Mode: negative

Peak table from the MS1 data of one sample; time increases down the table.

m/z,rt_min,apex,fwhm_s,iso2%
262.864,19.30,1.6e1,4,-
158.894,19.30,9.7e0,9,-
150.909,19.30,7.1e0,4,-
180.971,19.30,6.1e0,5,-
178.979,19.31,1.4e1,8,-
101.940,19.31,7.2e0,5,-
235.917,19.31,4.1e0,5,-
112.990,19.31,3.0e0,4,-
336.864,19.31,3.0e0,4,-
160.890,19.32,1.7e1,3,-
176.847,19.34,4.1e0,3,-
161.896,19.36,6.8e0,2,-
129.882,19.37,5.1e0,3,-
144.874,19.37,2.0e0,4,-
145.934,19.38,1.1e1,4,-
100.932,19.38,5.2e0,8,-
134.992,19.39,1.5e1,7,-
150.916,19.39,1.1e1,3,-
278.915,19.40,2.0e0,5,-
246.925,19.40,2.0e0,4,-
105.940,19.41,8.1e0,7,-
223.914,19.41,3.0e0,4,-
196.886,19.41,3.0e0,4,-
156.897,19.42,8.1e0,4,-
118.991,19.42,1.2e1,3,-
125.869,19.42,4.1e0,3,-
656.646,19.44,3.0e0,5,-
158.896,19.47,1.0e1,3,-
